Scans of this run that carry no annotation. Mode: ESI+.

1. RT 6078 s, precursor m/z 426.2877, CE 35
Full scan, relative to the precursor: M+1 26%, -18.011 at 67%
strong (>30%): 407.870
medium (5-30%): 126.860 186.927 247.186 281.247 298.815 395.362 408.747 410.884 411.676

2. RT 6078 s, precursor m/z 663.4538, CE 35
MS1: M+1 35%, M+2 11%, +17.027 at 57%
strong (>30%): 551.259 607.501
medium (5-30%): 606.890
weak (<5%): 417.382 495.179 578.055

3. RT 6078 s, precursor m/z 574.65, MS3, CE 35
strong (>30%): 558.627 559.680
medium (5-30%): 302.358 304.240 306.376 312.377 320.320 322.368 323.489 557.634

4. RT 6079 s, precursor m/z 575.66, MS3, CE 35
strong (>30%): 322.534 558.657 559.562
medium (5-30%): 305.372 313.536 320.240 323.488 519.816 547.574 557.489

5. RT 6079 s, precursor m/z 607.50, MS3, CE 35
strong (>30%): 551.403
medium (5-30%): 495.382

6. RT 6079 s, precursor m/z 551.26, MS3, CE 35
strong (>30%): 495.384
weak (<5%): 439.393

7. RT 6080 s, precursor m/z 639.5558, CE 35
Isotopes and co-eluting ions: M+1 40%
strong (>30%): 389.306 611.597 621.521
medium (5-30%): 369.293 406.739 576.958 583.226 603.966 620.880 622.691

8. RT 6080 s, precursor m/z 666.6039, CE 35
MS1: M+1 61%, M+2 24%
strong (>30%): 553.827 610.417 617.362 648.701 649.538
medium (5-30%): 378.195 472.235 498.260 565.796 594.850

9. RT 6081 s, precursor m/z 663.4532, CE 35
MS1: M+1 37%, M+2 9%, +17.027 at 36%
strong (>30%): 551.349 607.342
weak (<5%): 550.586

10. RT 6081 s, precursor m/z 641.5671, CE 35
strong (>30%): 502.200 625.433 626.315
medium (5-30%): 373.380 380.898 441.293 476.682 594.280 607.311 608.372

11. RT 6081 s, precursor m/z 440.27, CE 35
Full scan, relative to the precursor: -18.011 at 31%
strong (>30%): 422.329
medium (5-30%): 203.185 351.024 353.392 365.170 387.092 404.370 405.039 409.331 421.309

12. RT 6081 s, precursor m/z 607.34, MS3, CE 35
strong (>30%): 495.421 551.378

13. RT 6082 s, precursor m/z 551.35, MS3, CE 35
strong (>30%): 495.414

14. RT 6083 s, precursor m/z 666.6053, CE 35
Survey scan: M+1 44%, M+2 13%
strong (>30%): 610.417 648.552
medium (5-30%): 427.171 467.239 505.084 512.332 617.311 625.716 630.470 650.811

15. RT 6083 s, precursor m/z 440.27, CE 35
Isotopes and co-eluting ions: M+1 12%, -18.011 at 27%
strong (>30%): 405.058 409.101 421.508 422.217
medium (5-30%): 300.991 356.092 369.380 386.930 391.075 423.055

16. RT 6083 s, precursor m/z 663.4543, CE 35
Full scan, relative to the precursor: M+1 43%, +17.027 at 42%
strong (>30%): 551.275 607.431
medium (5-30%): 495.433

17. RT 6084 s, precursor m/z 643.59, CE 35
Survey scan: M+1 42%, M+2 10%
strong (>30%): 625.528 626.336
medium (5-30%): 434.247 439.423 558.498 576.436 590.641 607.332 612.272 624.482

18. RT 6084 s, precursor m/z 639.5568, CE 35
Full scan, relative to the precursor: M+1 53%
strong (>30%): 389.250 611.595 621.796 622.660
medium (5-30%): 369.442 371.381 390.335 406.774 612.636 623.447

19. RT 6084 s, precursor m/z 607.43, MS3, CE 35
strong (>30%): 551.400
medium (5-30%): 495.343

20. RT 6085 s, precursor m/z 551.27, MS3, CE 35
strong (>30%): 495.376
medium (5-30%): 439.244

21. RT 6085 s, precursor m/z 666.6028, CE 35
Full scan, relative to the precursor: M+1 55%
strong (>30%): 610.248 613.317 648.557
medium (5-30%): 213.108 285.055 368.383 450.513 553.272 609.482 649.812

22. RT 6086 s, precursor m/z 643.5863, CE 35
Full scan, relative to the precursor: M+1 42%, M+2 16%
strong (>30%): 288.069 327.139 434.189 572.674 573.481 583.288 612.223 625.784 626.541
medium (5-30%): 332.032

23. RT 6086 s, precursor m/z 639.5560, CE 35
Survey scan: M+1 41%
strong (>30%): 371.345 389.083 390.223 612.728 621.417 622.507 623.473
medium (5-30%): 369.367 609.260 611.971

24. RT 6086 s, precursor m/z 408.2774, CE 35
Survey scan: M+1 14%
strong (>30%): 377.279 390.302
medium (5-30%): 150.990 185.040 195.112 224.977 239.129 260.282 359.104 373.116

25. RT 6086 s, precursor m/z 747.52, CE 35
strong (>30%): 371.429 607.697 663.268 704.643 728.785 730.628 747.527
medium (5-30%): 447.358 677.470 729.506

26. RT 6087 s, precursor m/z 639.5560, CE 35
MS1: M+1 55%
strong (>30%): 389.276 611.508 612.565 621.493 622.476 623.558
medium (5-30%): 371.337 372.387 573.474 609.005

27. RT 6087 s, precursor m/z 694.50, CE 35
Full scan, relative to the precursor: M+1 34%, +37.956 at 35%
strong (>30%): 663.442
medium (5-30%): 607.416

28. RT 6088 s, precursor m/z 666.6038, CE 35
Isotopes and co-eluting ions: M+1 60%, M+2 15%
strong (>30%): 649.552
medium (5-30%): 337.187 425.399 440.049 498.300 562.935 597.119 618.144 631.883 650.423

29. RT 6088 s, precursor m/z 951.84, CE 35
strong (>30%): 935.876
medium (5-30%): 327.286 636.631 655.875 682.722 697.787 700.933 902.255 933.649
weak (<5%): 880.876

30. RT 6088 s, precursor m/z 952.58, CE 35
strong (>30%): 935.746
medium (5-30%): 353.380 431.235 432.247 701.646 831.300 935.036
weak (<5%): 329.313 446.802 477.497

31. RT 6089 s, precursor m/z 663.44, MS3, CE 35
strong (>30%): 551.411 607.429
medium (5-30%): 495.469

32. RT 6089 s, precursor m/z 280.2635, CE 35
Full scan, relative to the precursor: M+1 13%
strong (>30%): 245.269
medium (5-30%): 151.049 165.038 249.075
weak (<5%): 137.052 179.136 184.184 198.166 221.120 224.254

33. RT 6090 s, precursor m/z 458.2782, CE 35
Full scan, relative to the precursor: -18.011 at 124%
strong (>30%): 409.173 440.406 441.269
medium (5-30%): 206.957 366.691 388.210 390.998 397.389 413.283 427.121

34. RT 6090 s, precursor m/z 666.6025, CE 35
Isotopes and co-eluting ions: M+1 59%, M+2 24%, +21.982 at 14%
strong (>30%): 649.566
medium (5-30%): 365.352 408.924 411.127 421.164 435.385 445.513 465.461 479.743 607.393

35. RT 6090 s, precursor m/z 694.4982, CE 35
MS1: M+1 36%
strong (>30%): 663.458
medium (5-30%): 607.368

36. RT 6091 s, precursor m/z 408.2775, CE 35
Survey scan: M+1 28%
strong (>30%): 377.349 390.449
medium (5-30%): 157.001 195.189 310.921 337.187 341.294 357.073 372.849 389.304

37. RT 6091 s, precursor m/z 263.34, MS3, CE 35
strong (>30%): 245.265
medium (5-30%): 123.099 149.120 163.148 175.222
weak (<5%): 108.967 135.120 147.095 161.054 217.423

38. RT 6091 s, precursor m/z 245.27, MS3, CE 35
strong (>30%): 80.939 119.123 121.126 137.038 146.991 149.200 162.887 175.023 189.129 217.032

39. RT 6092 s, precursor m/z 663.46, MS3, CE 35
strong (>30%): 551.385 607.410

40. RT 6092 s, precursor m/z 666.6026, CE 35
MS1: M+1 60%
strong (>30%): 621.679 625.661 649.399 650.451
medium (5-30%): 399.393 443.793 518.555 596.857 607.257 617.914

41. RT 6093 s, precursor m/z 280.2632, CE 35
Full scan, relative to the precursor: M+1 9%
strong (>30%): 245.141 263.287
medium (5-30%): 249.070 262.090
weak (<5%): 165.070

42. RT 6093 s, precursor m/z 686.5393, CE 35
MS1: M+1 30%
strong (>30%): 476.915 627.672 655.245 669.036
medium (5-30%): 265.283 477.562 523.700 551.010 667.645 669.743

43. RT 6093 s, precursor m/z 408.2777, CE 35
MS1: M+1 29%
strong (>30%): 377.299
medium (5-30%): 194.959 260.245 264.029 287.114 341.148 342.889 362.269 372.749 389.842

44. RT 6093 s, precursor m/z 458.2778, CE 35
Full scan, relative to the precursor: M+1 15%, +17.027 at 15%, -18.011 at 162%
strong (>30%): 207.080 426.899 440.442 441.250
medium (5-30%): 173.019 344.385 369.898 385.260 409.332 411.807

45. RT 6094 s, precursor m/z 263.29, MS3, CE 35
strong (>30%): 245.369
medium (5-30%): 133.055 137.217 151.022 163.178 244.748
weak (<5%): 108.980 147.203 181.306 189.040

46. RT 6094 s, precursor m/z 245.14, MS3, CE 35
strong (>30%): 121.066 147.104 148.819 161.122 163.080 175.275 189.125 203.202
medium (5-30%): 118.944 133.179

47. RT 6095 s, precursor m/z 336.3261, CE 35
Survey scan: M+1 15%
strong (>30%): 301.350 319.354
medium (5-30%): 318.240
weak (<5%): 198.108 212.163 252.316 280.173

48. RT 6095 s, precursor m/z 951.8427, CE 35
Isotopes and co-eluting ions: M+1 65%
strong (>30%): 936.039
medium (5-30%): 431.045 624.563 697.498 745.679
weak (<5%): 653.015 696.468 701.467 772.924 833.815

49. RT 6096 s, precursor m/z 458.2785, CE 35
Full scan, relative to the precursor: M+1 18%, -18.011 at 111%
strong (>30%): 427.427 440.271 440.907
medium (5-30%): 134.919 315.147 373.450 381.180 423.291 426.262 439.201

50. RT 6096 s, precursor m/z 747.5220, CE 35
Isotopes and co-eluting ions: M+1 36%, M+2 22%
strong (>30%): 663.483 729.696
medium (5-30%): 287.993 612.260 624.459 677.562 715.869 716.774 728.664 730.517

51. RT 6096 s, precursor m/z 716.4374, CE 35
strong (>30%): 699.316
medium (5-30%): 442.142 575.503 595.365 611.359 697.428 698.655
weak (<5%): 507.249 667.438 700.457

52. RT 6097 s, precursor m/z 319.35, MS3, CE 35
strong (>30%): 301.379
medium (5-30%): 189.209 203.112 205.242 207.211 235.227
weak (<5%): 135.017 175.300 191.269 233.176

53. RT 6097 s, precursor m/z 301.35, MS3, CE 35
strong (>30%): 121.032 147.360 161.109 189.048 203.020 205.008 217.055 219.006 231.042 272.729

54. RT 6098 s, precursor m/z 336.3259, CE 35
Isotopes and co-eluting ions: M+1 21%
strong (>30%): 301.364 318.789
medium (5-30%): 174.993 212.151 238.168 240.225
weak (<5%): 184.116 221.153 235.195 280.319

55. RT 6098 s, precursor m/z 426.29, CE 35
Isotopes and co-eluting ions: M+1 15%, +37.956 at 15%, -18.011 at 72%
strong (>30%): 377.374 391.455 407.303 408.303 409.412
medium (5-30%): 197.222 315.385 356.195 389.321 395.252

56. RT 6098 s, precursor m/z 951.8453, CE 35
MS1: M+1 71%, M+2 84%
strong (>30%): 935.986
medium (5-30%): 429.404 431.350 451.546 472.328 543.176 549.438 879.951 932.538 933.683

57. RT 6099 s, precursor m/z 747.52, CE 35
strong (>30%): 573.709 663.399 694.470 710.833 711.602 728.946 730.243 730.936
medium (5-30%): 611.392 612.402

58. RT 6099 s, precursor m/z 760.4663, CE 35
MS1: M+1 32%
strong (>30%): 743.266
medium (5-30%): 639.390 715.239 741.643
weak (<5%): 313.247 373.207 611.216 655.497 724.483 729.120

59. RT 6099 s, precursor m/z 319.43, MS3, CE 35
strong (>30%): 301.294
weak (<5%): 125.150 137.000 161.115 175.159 189.068 248.764

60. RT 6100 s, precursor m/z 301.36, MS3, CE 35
strong (>30%): 121.147 147.024 161.087 175.184 189.074 203.093 217.131 219.208 231.214 245.273

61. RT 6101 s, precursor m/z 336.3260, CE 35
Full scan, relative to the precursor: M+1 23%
strong (>30%): 301.239 319.369
weak (<5%): 198.215 252.153 266.174

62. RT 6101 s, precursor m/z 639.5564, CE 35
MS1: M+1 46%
strong (>30%): 371.293 388.844 611.659 621.492
medium (5-30%): 369.093 389.461 406.932 430.065 525.633 622.740

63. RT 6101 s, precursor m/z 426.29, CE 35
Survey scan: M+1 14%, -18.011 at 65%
strong (>30%): 239.244 408.212
medium (5-30%): 244.074 273.289 297.770 317.340 327.147 381.237 381.937 408.915

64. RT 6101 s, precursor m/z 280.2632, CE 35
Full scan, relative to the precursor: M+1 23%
strong (>30%): 249.157
medium (5-30%): 120.885 147.143 161.008 168.066 170.158 175.116 179.091 196.111 198.048

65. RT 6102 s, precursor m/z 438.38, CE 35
strong (>30%): 421.277
medium (5-30%): 389.046 420.156
weak (<5%): 392.182

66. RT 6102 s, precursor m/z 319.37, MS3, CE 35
strong (>30%): 301.352
medium (5-30%): 163.221 205.255 207.144 273.055
weak (<5%): 119.075 121.104 134.999 179.165 233.082

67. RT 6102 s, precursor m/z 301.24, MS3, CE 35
strong (>30%): 123.048 133.131 135.228 161.094 175.177 189.081 203.185 205.380 219.253
medium (5-30%): 147.113

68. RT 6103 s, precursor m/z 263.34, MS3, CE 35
strong (>30%): 245.243
medium (5-30%): 147.197 163.082 175.074
weak (<5%): 108.959 121.023 123.020 134.915 219.202

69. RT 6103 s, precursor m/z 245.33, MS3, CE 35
strong (>30%): 147.091 149.178 161.039 163.202 175.035 189.165
medium (5-30%): 108.957 133.077 159.215 202.844

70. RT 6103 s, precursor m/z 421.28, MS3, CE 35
strong (>30%): 239.164
medium (5-30%): 132.888 176.862 271.103
weak (<5%): 257.081 315.122 361.241

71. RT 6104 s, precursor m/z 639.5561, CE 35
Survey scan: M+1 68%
strong (>30%): 371.368 389.304 611.621 621.146 621.753
medium (5-30%): 313.219 369.293 406.996 563.319 608.391

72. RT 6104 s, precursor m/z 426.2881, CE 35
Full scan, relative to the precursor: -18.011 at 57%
strong (>30%): 366.354 391.385 395.857 407.488 408.340 409.075
medium (5-30%): 138.900 262.741 374.882 399.372

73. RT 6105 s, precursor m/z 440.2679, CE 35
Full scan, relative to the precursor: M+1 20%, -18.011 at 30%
strong (>30%): 422.191
medium (5-30%): 277.213 381.109 387.291 394.432 404.135 409.183 421.235 423.322 426.178

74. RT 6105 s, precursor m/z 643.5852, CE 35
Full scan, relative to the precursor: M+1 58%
strong (>30%): 523.138 626.329 627.170
medium (5-30%): 255.056 306.995 419.379 528.389 577.455 595.156 609.384

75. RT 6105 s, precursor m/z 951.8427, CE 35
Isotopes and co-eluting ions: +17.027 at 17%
strong (>30%): 829.014 831.409 936.719
medium (5-30%): 432.186 477.495 506.822 697.548 900.437 901.650 935.514

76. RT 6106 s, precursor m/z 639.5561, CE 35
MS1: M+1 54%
strong (>30%): 371.354 389.347 611.701 621.457
medium (5-30%): 309.173 369.251 387.164 406.298 407.091 603.439

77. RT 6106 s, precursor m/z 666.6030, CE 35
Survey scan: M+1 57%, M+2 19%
strong (>30%): 263.234 341.382 554.357 610.609 617.286 625.214 631.351 648.335 649.513
medium (5-30%): 595.856

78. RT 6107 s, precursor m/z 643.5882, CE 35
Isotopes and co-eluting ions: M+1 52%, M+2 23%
strong (>30%): 625.442 626.398
medium (5-30%): 221.084 288.223 432.996 434.173 537.279 573.259 580.703 611.868

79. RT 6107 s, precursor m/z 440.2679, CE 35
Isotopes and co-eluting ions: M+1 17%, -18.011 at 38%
strong (>30%): 421.677 422.324
medium (5-30%): 281.123 357.189 382.266 384.006 404.283 409.384 423.129 423.790

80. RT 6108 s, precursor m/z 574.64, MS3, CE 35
strong (>30%): 558.645
medium (5-30%): 287.373 302.413 320.407 322.450 323.542 463.384 474.919 556.607 559.641

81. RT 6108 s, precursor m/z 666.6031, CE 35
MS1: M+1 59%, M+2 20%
strong (>30%): 617.240 635.412 648.601
medium (5-30%): 401.665 452.378 455.482 610.489 620.130 629.961 632.388

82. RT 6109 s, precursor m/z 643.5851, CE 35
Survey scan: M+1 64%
strong (>30%): 625.038 625.664 626.482
medium (5-30%): 299.368 371.701 481.402 506.225 507.977 573.390 611.870

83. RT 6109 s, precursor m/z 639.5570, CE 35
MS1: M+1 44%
strong (>30%): 371.377 389.321 611.578 612.643 621.594 622.566
medium (5-30%): 387.258 390.252 406.906 623.486

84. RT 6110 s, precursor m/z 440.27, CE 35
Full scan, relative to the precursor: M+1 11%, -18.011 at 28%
strong (>30%): 422.220
medium (5-30%): 353.398 393.702 409.363 421.491 423.250
weak (<5%): 187.031 211.208 339.083 354.850

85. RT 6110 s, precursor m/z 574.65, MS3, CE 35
strong (>30%): 322.417 558.652
medium (5-30%): 262.484 320.380 329.778 379.293 410.223 528.409 546.230 556.490

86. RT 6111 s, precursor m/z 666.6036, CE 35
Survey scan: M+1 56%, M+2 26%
strong (>30%): 187.140 277.036 312.757 340.287 391.176 553.983 621.367 648.440
medium (5-30%): 373.347

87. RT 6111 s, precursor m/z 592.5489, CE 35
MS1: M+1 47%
strong (>30%): 574.713
medium (5-30%): 575.686

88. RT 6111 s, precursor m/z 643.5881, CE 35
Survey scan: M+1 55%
strong (>30%): 351.377 555.313 573.203 608.158 626.325
medium (5-30%): 434.001 557.853 563.338 576.150 612.092

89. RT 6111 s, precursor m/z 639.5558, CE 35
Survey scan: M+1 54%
strong (>30%): 591.400 612.712 621.805 622.688 623.543
medium (5-30%): 221.896 372.332 384.780 389.362 611.560

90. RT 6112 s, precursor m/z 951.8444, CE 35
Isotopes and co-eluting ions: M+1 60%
strong (>30%): 832.239 936.685 937.865
medium (5-30%): 329.017 441.079 463.430 609.474 763.500 830.572 901.553

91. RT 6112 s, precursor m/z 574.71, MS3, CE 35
strong (>30%): 503.481 556.876 558.388 559.576
medium (5-30%): 320.328 322.591 366.576 422.554

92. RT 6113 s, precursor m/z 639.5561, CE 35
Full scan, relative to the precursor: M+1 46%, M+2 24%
strong (>30%): 371.410 389.167 390.227 611.632 612.552 621.426 622.448
medium (5-30%): 369.327 591.434 623.473

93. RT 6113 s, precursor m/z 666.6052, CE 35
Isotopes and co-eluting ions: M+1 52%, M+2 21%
strong (>30%): 597.350 625.637 639.335 649.094 649.792
medium (5-30%): 253.029 311.292 389.272 493.360 622.030

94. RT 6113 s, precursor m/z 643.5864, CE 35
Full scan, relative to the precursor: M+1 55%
strong (>30%): 523.099 627.121
medium (5-30%): 441.087 486.657 509.612 559.597 581.154 582.448 595.190 609.018

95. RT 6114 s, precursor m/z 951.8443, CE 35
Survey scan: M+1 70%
strong (>30%): 832.345 936.282 937.904
medium (5-30%): 329.222 329.935 433.396 445.316 461.495 478.185 936.990

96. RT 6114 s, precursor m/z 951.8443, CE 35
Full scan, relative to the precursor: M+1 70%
strong (>30%): 831.324 935.357 936.127 936.899
medium (5-30%): 417.029 431.200 432.043 477.019 655.453 916.460

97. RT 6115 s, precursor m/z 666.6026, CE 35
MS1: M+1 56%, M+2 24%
strong (>30%): 649.448
medium (5-30%): 443.286 561.811 562.646 567.471 574.739 611.520 613.588 622.142 623.604

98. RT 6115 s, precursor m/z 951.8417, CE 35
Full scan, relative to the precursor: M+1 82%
strong (>30%): 935.321 936.753
medium (5-30%): 329.334 431.295 433.192 590.842 611.289 782.945 831.390 937.388

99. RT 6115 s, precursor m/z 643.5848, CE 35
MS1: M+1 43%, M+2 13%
strong (>30%): 627.341
medium (5-30%): 257.270 391.279 406.685 419.332 496.156 513.018 523.250 555.060 594.379

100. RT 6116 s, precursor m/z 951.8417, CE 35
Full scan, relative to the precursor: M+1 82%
strong (>30%): 936.254 937.348 938.119
medium (5-30%): 594.254 697.773 702.572 757.944 781.489 832.037 848.617

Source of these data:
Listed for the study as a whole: food metagenome, blank sample
Instrument: LTQ-FT (Thermo Fisher Scientific)
This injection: food: Lactic acid bacteria beverages; organism: food metagenome
Project: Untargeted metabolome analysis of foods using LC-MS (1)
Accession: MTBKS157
